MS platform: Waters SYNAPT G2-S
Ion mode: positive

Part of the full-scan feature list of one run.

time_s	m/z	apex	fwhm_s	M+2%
74	144.992	8.2e2	28	-
74	186.076	6.1e2	25	-
79	137.060	3.8e3	20	-
79	303.986	2.7e3	20	-
79	173.044	1.9e3	21	-
79	197.078	1.4e3	16	-
79	319.961	7.1e2	16	-
83	173.079	3.5e3	20	-
83	108.045	3.4e3	16	-
83	167.032	2.9e3	37	-
83	176.069	2.7e3	20	-
83	359.036	2.5e3	25	-
83	264.053	2.5e3	28	-
83	199.059	1.8e3	28	-
83	316.083	1.6e3	20	-
83	198.088	1.2e3	13	-
83	289.034	8.9e2	20	-
83	203.034	8.4e2	16	-
87	251.137	2.9e3	15	-
87	243.073	2.5e3	16	-
87	244.061	2.4e3	20	-
87	186.057	1.7e3	15	-
87	273.093	1.1e3	24	-
87	137.988	8.0e2	28	-
87	250.960	7.8e2	15	-
91	279.095	3.7e3	20	-
91	212.103	3.4e3	20	-
91	205.052	2.7e3	20	-
91	229.068	2.4e3	17	-
94	187.058	3.0e3	25	-
99	150.092	3.7e3	20	-
99	209.092	3.2e3	24	-
99	113.964	1.3e3	24	-
103	129.103	3.9e3	13	-
103	210.075	1.9e3	22	-
108	213.074	3.9e3	22	-
108	302.067	3.5e3	17	-
108	288.086	2.9e3	12	-
108	100.076	2.8e3	12	-
108	222.075	2.7e3	33	-
111	256.118	2.9e3	29	-
111	227.139	2.8e3	25	-
111	249.134	2.7e3	17	-
111	283.075	2.5e3	29	-
111	224.091	2.4e3	29	-
111	189.126	2.4e3	72	-
111	353.083	2.4e3	25	-
111	146.097	2.0e3	33	-
111	241.119	2.0e3	38	-
116	326.087	4.0e3	29	-
116	243.084	3.6e3	17	-
116	299.109	3.5e3	26	-
116	197.092	2.5e3	26	-
120	119.049	3.8e3	29	-
120	198.113	3.7e3	25	-
120	215.089	3.7e3	24	-
120	240.086	3.2e3	53	-
120	178.087	3.0e3	29	-
120	130.087	2.8e3	29	-
120	169.134	2.7e3	26	-
120	439.119	2.6e3	21	-
120	194.081	2.6e3	46	-
120	211.144	2.1e3	21	-
124	151.076	3.7e3	55	-
124	193.049	3.0e3	29	-
124	306.136	2.9e3	26	-
124	286.071	2.2e3	58	-
129	443.151	2.7e3	63	-
129	227.089	2.6e3	24	-
129	151.112	1.8e3	75	-
132	135.081	4.0e3	50	-
132	161.097	3.4e3	24	-
132	327.200	2.9e3	38	-
132	189.091	2.7e3	59	-
137	231.112	2.3e3	24	-
137	322.130	1.8e3	21	-
141	361.147	3.8e3	29	-
141	303.140	3.1e3	38	-
141	191.143	1.3e3	50	-
146	189.055	3.4e3	17	-
146	165.091	3.1e3	62	-
146	209.079	3.0e3	24	-
146	423.125	2.8e3	33	-
146	351.142	2.7e3	26	-
146	295.151	2.2e3	24	-
146	417.172	1.9e3	41	-
149	429.172	3.7e3	38	-
149	345.150	3.6e3	16	-
149	263.089	3.4e3	21	-
149	282.169	3.2e3	21	-
149	307.115	3.2e3	26	-
149	415.156	3.1e3	55	-
149	453.172	2.8e3	33	-
149	177.091	2.3e3	34	-
149	405.173	2.1e3	16	-
149	465.172	2.1e3	53	-
149	195.100	2.0e3	25	-
149	109.102	1.4e3	58	-
149	211.095	1.0e3	33	-
153	290.139	3.9e3	25	-
153	457.170	2.9e3	24	-
153	109.065	2.2e3	71	-
153	299.146	2.1e3	17	-
153	297.131	1.3e3	29	-
158	105.070	3.4e3	74	-
158	238.107	3.2e3	17	-
158	121.065	3.2e3	17	-
158	289.087	3.2e3	17	-
158	131.086	3.0e3	87	-
158	159.117	2.7e3	38	-
158	201.164	2.2e3	36	-
158	175.075	2.0e3	20	-
158	128.063	1.9e3	41	-
158	217.123	1.8e3	66	-
161	133.065	2.6e3	62	-
161	137.096	2.3e3	53	-
161	163.112	2.2e3	58	-
161	207.138	1.9e3	38	-
161	161.133	1.7e3	24	-
161	219.174	1.6e3	46	-
161	191.071	1.5e3	17	-
161	251.164	1.4e3	53	-
161	171.117	1.2e3	41	-
166	581.255	3.9e3	37	-
166	193.086	2.6e3	67	-
166	153.029	2.1e3	17	-
170	197.080	3.2e3	17	-
170	111.081	2.5e3	17	-
170	513.134	1.8e3	32	-
175	421.109	3.1e3	41	-
175	451.158	2.4e3	32	-
175	207.064	2.0e3	29	-
175	307.151	2.0e3	25	-
175	169.122	1.8e3	29	-
175	325.162	1.6e3	41	-
175	283.152	1.5e3	20	-
175	301.123	1.4e3	29	-
175	301.113	1.4e3	29	-
175	281.137	1.3e3	34	-
175	483.184	9.7e2	41	-
175	357.187	9.1e2	25	-
175	379.172	8.7e2	17	-
178	264.121	3.8e3	24	-
178	275.128	3.7e3	37	-
178	122.027	3.1e3	25	-
178	455.225	2.7e3	25	-
178	253.142	2.6e3	29	-
178	161.060	1.4e3	24	-
178	443.189	1.2e3	41	-
178	125.096	1.1e3	70	-
178	487.211	7.0e2	36	-
182	365.119	3.8e3	24	-
182	265.143	3.1e3	20	-
182	411.163	3.1e3	25	-
182	370.129	1.8e3	37	-
182	339.178	1.8e3	49	-
182	219.064	1.2e3	36	-
182	447.126	1.1e3	32	-
187	173.096	3.0e3	34	-
187	374.253	2.9e3	20	-
187	313.161	2.5e3	20	-
187	313.113	2.3e3	17	-
187	219.138	2.3e3	25	-
187	252.123	1.9e3	20	-
187	159.081	1.5e3	20	-
187	431.188	1.1e3	81	-
187	144.992	8.8e2	69	-
187	115.965	8.1e2	74	-
190	370.155	2.3e3	17	-
190	249.074	1.4e3	29	-
195	245.078	2.6e3	24	-
195	277.141	1.7e3	57	-
195	195.100	1.7e3	42	-
195	229.141	1.4e3	49	-
195	207.068	1.2e3	50	-
195	295.119	7.0e2	22	-
199	409.183	3.3e3	24	-
199	445.167	2.8e3	32	-
199	293.172	2.0e3	20	-
199	273.167	1.9e3	20	-
199	215.142	8.6e2	37	-
199	162.113	8.5e2	45	-
203	225.043	3.9e3	37	-
203	193.052	3.7e3	41	-
203	185.024	1.4e3	41	-
203	279.120	1.3e3	20	-
203	430.175	6.9e2	45	-
207	117.071	3.0e3	17	-
207	282.131	1.4e3	29	-
207	149.060	1.2e3	45	-
207	294.133	1.1e3	41	-
207	195.137	7.6e2	20	-
210	304.157	3.2e3	20	-
210	401.141	2.3e3	37	-
210	287.130	2.3e3	25	-
210	321.167	1.7e3	33	-
210	267.157	1.2e3	71	-
210	427.228	1.1e3	24	-
215	223.132	3.0e3	20	-
215	529.222	1.9e3	15	-
